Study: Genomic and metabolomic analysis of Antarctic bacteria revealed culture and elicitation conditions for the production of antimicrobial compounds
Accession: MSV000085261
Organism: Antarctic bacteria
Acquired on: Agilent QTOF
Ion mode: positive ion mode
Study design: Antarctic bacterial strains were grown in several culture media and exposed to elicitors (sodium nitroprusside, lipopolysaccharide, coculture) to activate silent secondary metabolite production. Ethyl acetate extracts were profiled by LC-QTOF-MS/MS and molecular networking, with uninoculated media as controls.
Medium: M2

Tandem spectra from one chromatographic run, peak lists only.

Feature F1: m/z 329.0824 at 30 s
54.0330	33
55.0570	14
56.9666	100
69.0010	34
69.0343	26
83.0093	20
83.9572	36
96.9927	87
97.9924	36
98.9685	24
106.9876	25
110.0151	8
114.0504	29
118.0602	19
124.0016	22
127.9996	14
128.0300	21
141.0179	31

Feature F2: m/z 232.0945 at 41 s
51.0212	24
55.0198	3
56.0493	4
65.0360	19
66.0408	6
75.0185	11
76.0261	9
77.0375	100
78.0429	6
79.0502	15
81.0489	5
91.0536	16
102.0461	7
103.0542	25
104.0600	4
105.0545	3
121.0212	6
130.0668	3

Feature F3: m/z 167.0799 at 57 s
52.0224	12
53.0284	100
54.0208	61
56.9282	14
56.9650	40
62.0016	38
63.0095	78
65.0227	28
66.0178	14
67.0286	32
68.0215	29
80.0332	23
84.0130	10
87.0056	15
93.0352	14
94.0442	23
107.0393	25
113.0183	18

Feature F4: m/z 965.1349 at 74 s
247.0115	16
291.0264	21
304.0634	10
325.9748	80
326.9775	15
331.0598	26
332.0572	34
347.0831	100
348.0855	35
383.0372	50
384.0399	16
426.0446	19
465.0962	19
483.1053	60
484.1113	22
494.0095	18
537.0291	17
538.0345	22

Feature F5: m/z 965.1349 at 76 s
289.9141	15
290.9253	40
325.8605	100
330.9425	27
331.9376	46
332.9462	17
345.9518	17
346.9612	99
347.9679	39
382.9019	82
383.9027	21
425.8983	23
464.9310	22
482.9404	37
483.9396	25
519.8480	23
536.8484	16
537.8441	21

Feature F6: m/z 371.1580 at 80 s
55.0399	100
65.0190	67
69.0516	35
94.0417	27
105.0357	34
115.0204	40
118.0299	42
127.0176	30
129.0360	33
130.0260	29
133.0258	35
143.0396	60
151.0048	29
172.9339	30
178.0253	46
182.0316	32
199.9254	46
220.0220	29

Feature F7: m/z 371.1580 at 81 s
53.0241	49
55.0388	75
55.9179	47
58.0502	91
67.9680	52
68.0318	48
77.0236	69
91.0301	87
93.0462	50
103.0278	45
105.0420	46
106.0129	50
109.0127	63
115.0233	51
143.0358	100
154.0242	52
168.0274	68
188.0078	51

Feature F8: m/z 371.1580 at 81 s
55.0023	37
79.0357	100
86.0729	40
91.0320	77
94.0142	49
95.0623	36
103.0297	63
128.0116	40
130.0306	65
142.0266	37
153.9874	36
154.0647	41
170.0130	36
181.0320	41
182.0413	78
183.0446	38
225.0070	37
231.0262	40

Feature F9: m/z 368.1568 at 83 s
53.0377	69
67.0521	56
69.0697	84
71.9879	76
77.0388	67
79.0506	60
91.0529	64
93.0558	95
95.0818	80
97.0724	82
107.0440	56
117.0561	57
118.0613	100
130.0614	77
140.0489	78
167.0586	60
195.0862	71
199.0573	54

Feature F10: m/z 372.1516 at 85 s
51.0202	100
70.0617	12
71.0144	8
79.0546	27
81.0426	22
81.0696	13
102.0455	31
160.0769	18
167.0775	14
169.0853	22
194.0777	42
198.9485	5
256.0902	30

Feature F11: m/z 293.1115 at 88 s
53.0252	100
54.0283	7
55.0041	77
56.0345	91
57.0058	10
57.0187	22
57.0393	12
58.0509	21
63.0063	12
65.0200	23
74.0417	12
77.0151	7
81.0110	71
103.0229	11
106.9842	12
108.9959	13
220.0331	9
227.0165	9

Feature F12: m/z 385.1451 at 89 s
55.0369	100
56.0397	49
69.0510	30
70.0450	29
91.0267	35
120.0477	12
120.9890	10
144.0397	28
146.0238	19
152.0183	7
157.0318	20
177.9528	8
206.0204	12
209.0166	11
211.0265	21

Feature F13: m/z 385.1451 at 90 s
58.0468	66
60.0266	26
60.9938	29
69.0490	38
71.0488	36
72.0606	52
79.0299	25
86.0701	36
91.0274	31
94.0417	100
103.0220	23
116.0138	22
119.0196	47
119.0380	33
129.0052	28
149.0221	21
171.0431	50
185.0157	43

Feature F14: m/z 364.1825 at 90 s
53.0242	52
55.0035	35
56.0348	19
57.0188	25
58.0488	24
64.0008	18
69.0511	13
70.0063	11
81.0118	100
82.0176	9
84.0252	10
86.0717	39
95.0585	10
105.0396	10
106.9824	18
108.9995	18
136.9854	58
137.9961	9

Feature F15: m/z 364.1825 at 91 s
53.0252	68
55.0027	94
55.0398	16
56.0359	54
57.0177	18
58.0500	28
59.0354	17
68.9798	17
81.0118	100
82.0152	23
84.0224	20
86.0741	32
106.9835	51
108.9982	18
113.0817	20
136.9881	49
175.0265	19
181.0295	19

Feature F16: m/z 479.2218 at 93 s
56.9634	57
57.0335	58
58.0642	68
61.0076	56
70.0604	94
71.0662	84
82.0262	55
89.0369	70
108.0808	80
130.0630	56
140.0455	57
148.0319	55
154.9858	58
163.9513	73
180.0825	71
188.9431	100
190.9366	95
414.4327	77

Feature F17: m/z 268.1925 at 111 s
51.0217	38
65.0378	18
66.0452	34
77.0371	60
80.0481	38
91.0535	51
93.0552	21
107.0579	23
115.0527	26
117.0557	15
118.0640	44
128.0628	26
129.0690	22
140.0466	28
140.0565	20
166.0620	22
167.0726	100
168.0800	87

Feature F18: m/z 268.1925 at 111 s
51.0149	16
66.0378	39
77.0289	57
78.0348	21
80.0393	37
91.0442	31
107.0461	26
115.0387	18
118.0509	89
128.0437	17
141.0514	21
166.0459	25
167.0536	100
168.0578	78
169.0658	13
181.0506	17
182.0708	16
183.0717	19

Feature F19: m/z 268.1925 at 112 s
51.0166	15
65.0303	40
66.0380	15
77.0301	34
79.0425	37
80.0411	28
91.0430	48
107.0457	19
115.0406	18
117.0422	23
118.0512	60
128.0480	27
129.0540	25
140.0429	21
166.0448	24
167.0526	100
168.0585	71
169.0662	18

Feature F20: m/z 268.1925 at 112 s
51.0153	22
66.0382	24
77.0297	93
78.0342	16
79.0443	17
80.0404	22
91.0426	56
92.0496	14
107.0486	27
116.0424	17
117.0440	34
118.0507	68
127.0417	15
128.0466	17
129.0548	16
167.0544	100
168.0613	67
182.0726	22

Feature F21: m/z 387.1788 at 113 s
51.0164	5
53.0318	3
77.0294	58
78.0322	8
79.0448	46
80.0394	3
81.0224	3
91.0445	9
103.0415	34
104.0452	3
105.0571	100
106.0609	11
144.0310	2

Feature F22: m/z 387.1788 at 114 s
57.0257	3
77.0308	54
78.0354	4
79.0456	51
80.0503	2
91.0471	7
103.0438	22
104.0489	3
105.0590	100
106.0612	12
283.0305	3

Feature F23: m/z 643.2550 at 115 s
109.0165	18
127.0216	51
150.0178	21
169.0119	40
195.0417	100
213.0476	26
247.0372	25
281.0616	76
282.0561	23
340.1128	16
541.2945	11

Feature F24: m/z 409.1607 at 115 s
56.0425	18
59.0438	100
67.0494	37
70.0203	49
72.0720	35
77.0302	62
94.0524	60
139.0258	23
173.0074	12
233.0966	25
264.0743	70
312.0942	20

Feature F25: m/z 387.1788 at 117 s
51.0179	5
55.0473	5
65.0301	3
69.0261	4
77.0300	53
78.0328	4
79.0452	42
80.0477	3
91.0435	11
93.0584	3
103.0417	20
104.0434	3
105.0583	100
106.0603	10

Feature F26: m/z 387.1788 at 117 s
51.0153	3
65.0293	3
69.0255	3
77.0298	44
79.0454	37
80.0478	4
91.0444	4
93.0580	4
103.0416	11
105.0584	100
106.0605	12

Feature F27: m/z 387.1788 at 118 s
51.0158	4
65.0301	3
69.0259	2
77.0295	47
79.0445	53
91.0425	14
103.0418	22
105.0576	100
106.0620	3

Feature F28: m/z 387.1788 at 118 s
51.0171	5
77.0302	28
79.0451	33
88.0095	5
91.0425	6
103.0418	21
104.0458	2
105.0582	100
106.0604	9
119.0343	3

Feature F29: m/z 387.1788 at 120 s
51.0157	3
65.0293	4
77.0298	34
78.0319	3
79.0458	32
80.0484	3
91.0440	6
103.0421	21
105.0584	100
106.0619	8

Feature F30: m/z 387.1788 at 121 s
51.0180	5
77.0303	46
79.0451	44
80.0460	3
91.0440	11
103.0424	17
104.0444	3
105.0585	100
106.0610	7

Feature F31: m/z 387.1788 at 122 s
51.0187	4
53.0332	2
65.0316	3
77.0290	40
78.0335	8
79.0447	45
91.0425	6
92.0445	2
103.0406	29
105.0572	100
106.0597	6

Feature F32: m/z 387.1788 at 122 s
51.0161	2
65.0296	3
77.0289	45
78.0324	4
79.0447	43
80.0474	2
91.0448	6
103.0414	27
104.0493	2
105.0582	100
106.0622	6
119.0329	4
142.0562	2

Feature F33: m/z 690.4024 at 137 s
72.0794	26
110.0173	47
128.0280	63
181.0880	26
211.0684	41
215.0603	35
222.1028	32
223.0629	39
227.0967	55
253.1473	31
294.1467	27
298.0963	32
345.2127	42
373.2051	37
391.2156	100
432.2443	54
460.2450	53
478.2457	80

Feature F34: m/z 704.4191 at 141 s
69.0333	100
110.0185	19
128.0298	56
193.0528	17
211.0669	29
222.1020	13
241.0759	16
241.1098	51
345.2161	13
373.2018	24
374.2118	16
391.2179	50
414.2231	12
416.2121	13
432.2406	12
449.2387	14
460.2351	13
478.2445	22

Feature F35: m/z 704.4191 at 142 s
69.0327	100
87.0409	9
128.0287	25
197.0501	10
211.0661	10
241.0414	10
241.0748	10
241.1141	9
324.1516	8
354.1960	8
391.2183	22
392.2159	16
416.2040	8
430.2329	9
432.2382	11
448.2369	9
478.2487	10
479.2449	8

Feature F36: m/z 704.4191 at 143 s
69.0326	100
128.0274	9
193.0581	7
195.1092	7
211.0677	8
241.0397	8
241.1147	11
298.1315	5
329.2221	5
345.2074	13
355.1851	6
373.2028	9
374.2021	5
391.2193	17
392.2130	6
416.2019	7
460.2361	17
478.2416	14

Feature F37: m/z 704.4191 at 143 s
60.0438	10
69.0317	100
128.0313	10
211.0695	7
212.0650	8
240.1208	7
241.1201	16
287.1896	7
306.1372	7
345.2194	10
346.2192	16
391.2098	11
402.2353	8
432.2440	12
433.2402	10
449.2284	10
460.2376	9
478.2433	18

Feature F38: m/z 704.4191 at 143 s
69.0330	100
128.0290	8
195.1106	9
211.0626	9
223.0267	7
241.1081	10
253.1138	6
324.1545	6
325.1500	7
345.2116	8
346.2123	6
347.2257	7
361.1952	7
373.1978	6
390.1789	8
391.2160	22
460.2327	9
479.2295	9

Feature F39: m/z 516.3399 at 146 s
55.0516	30
67.0573	50
86.0941	100
107.0832	16
109.0618	24
110.0955	18
112.0304	2
118.0602	22
125.0748	10
163.0749	11
166.1579	24
254.1429	15

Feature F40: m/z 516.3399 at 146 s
55.0530	13
67.0533	27
81.0668	15
86.0942	100
97.0984	27
153.0983	16
154.0805	25
165.0463	11

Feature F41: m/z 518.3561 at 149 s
54.0406	6
55.0236	53
55.0622	52
67.0640	17
69.0755	6
71.0592	10
86.1090	100
110.1117	17
154.1054	29
158.1188	7

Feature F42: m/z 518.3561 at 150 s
55.0271	45
55.0632	100
81.0798	54
83.0944	66
86.1115	46
98.1175	3
108.0968	29
154.1166	17
163.0824	19
334.2876	41

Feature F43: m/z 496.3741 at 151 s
55.0281	30
55.0633	51
56.0578	7
56.0667	8
57.0778	10
69.0816	46
70.0782	11
71.0985	7
82.0829	5
83.1007	14
84.0669	5
86.1113	100
87.1132	9
94.0762	7
95.1013	8
97.1232	4
98.1096	5
109.1187	4

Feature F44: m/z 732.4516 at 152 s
82.0249	61
110.0203	83
128.0303	70
138.0355	54
215.0606	52
240.1313	65
241.1122	87
340.2425	42
357.2524	55
373.2428	52
415.2468	48
419.2444	99
420.2564	100
458.2691	42
460.2704	53
488.2665	69
506.2790	65
507.2774	63

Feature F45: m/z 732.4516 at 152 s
85.0633	35
108.0781	29
128.0287	71
198.1240	32
211.0667	41
241.0446	55
324.1469	51
325.1591	31
331.2044	34
357.2076	30
357.2440	30
398.2192	37
401.2253	48
402.2299	52
419.2469	100
420.2523	54
476.2697	33
506.2822	58

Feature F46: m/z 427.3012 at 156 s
55.0150	37
57.0655	95
61.0069	32
70.0715	68
71.0465	53
76.0000	44
77.0383	100
95.0845	62
131.0832	31
135.0095	36
141.0943	30
212.0710	28
220.1013	44
224.1069	54
236.0856	24
271.1067	24
287.0892	47
288.1010	36

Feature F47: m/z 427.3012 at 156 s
71.0434	100
95.0080	42
106.9689	61
130.0095	23
136.9667	25
144.0264	52
160.0046	13
166.9889	25
167.0107	28
169.0115	18
183.0181	57
184.0344	38
184.0502	10
269.0080	5
289.0024	8
301.9951	22

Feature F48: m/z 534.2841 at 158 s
55.0528	9
57.0322	5
57.0666	3
61.0284	3
69.0326	7
77.0369	3
79.0537	7
83.0465	12
85.0275	4
86.0962	3
91.0519	8
93.0693	20
99.0386	2
103.0534	6
105.0688	100
106.0726	4
119.0450	10
121.0615	2

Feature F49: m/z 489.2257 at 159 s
77.0374	11
78.0401	3
79.0532	16
85.0262	2
91.0535	6
103.0526	6
105.0692	100
106.0720	11
119.0479	6

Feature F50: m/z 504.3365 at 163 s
79.0503	6
91.0537	9
106.0648	16
117.0555	18
118.0642	50
119.0662	6
130.0643	11
131.0700	9
132.0801	100
133.0845	9
134.0953	13
144.0796	40
145.0872	25
146.0955	14
158.0953	33
159.1011	33
174.1267	94
175.1305	12

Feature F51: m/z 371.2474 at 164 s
156.0786	5
157.0883	18
158.0924	4
182.0951	7
184.1116	15
198.1310	4
324.1546	3
325.1671	4
339.1861	100
340.1872	26
341.1899	3

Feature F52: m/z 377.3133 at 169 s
56.0452	84
57.0677	85
70.0635	68
77.0380	100
92.0574	5
104.0490	39
106.0628	77
151.0494	11
152.0581	63
159.0898	31
160.0169	27
167.0692	17
274.1389	47
361.1706	18
365.1177	44

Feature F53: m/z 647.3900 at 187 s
55.0527	100
58.0348	40
69.0329	80
83.0470	22
85.0279	48
91.0486	15
93.0668	92
105.0665	49
121.0656	38
195.0853	28
228.1694	19
272.1382	17
312.0939	5
312.1443	14

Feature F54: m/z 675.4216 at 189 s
57.0670	18
73.0267	39
85.0257	66
103.0522	21
105.0717	20
107.0813	56
119.0817	100
134.0905	28
135.0786	52
146.0955	23
173.0909	43
174.1242	76
198.1211	22
209.0960	18
329.1407	18
412.1926	25
590.5394	28
675.4141	23

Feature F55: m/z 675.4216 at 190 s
83.0480	64
85.0253	60
107.0802	34
119.0819	82
120.0182	33
131.0824	30
139.0442	3
174.1220	100
198.1307	20
371.2415	14
524.3289	31

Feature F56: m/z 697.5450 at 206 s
57.0313	41
57.0676	42
72.0828	25
107.0467	24
121.1006	35
131.0327	27
135.1109	23
140.1064	24
150.0845	38
168.1068	22
249.2033	29
401.3084	27
415.1539	33
415.2936	81
416.2912	100
441.3092	85
442.3006	31
443.3244	20

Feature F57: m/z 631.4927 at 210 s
57.0689	100
58.0709	3
91.0520	6
156.0166	6
170.0332	14
174.0315	8
185.0474	3
212.0777	3
226.0939	11
230.0896	5
250.0593	37
251.0607	7
306.1195	64
307.1257	9
362.1799	24
363.1852	10
419.2440	4
511.1740	3
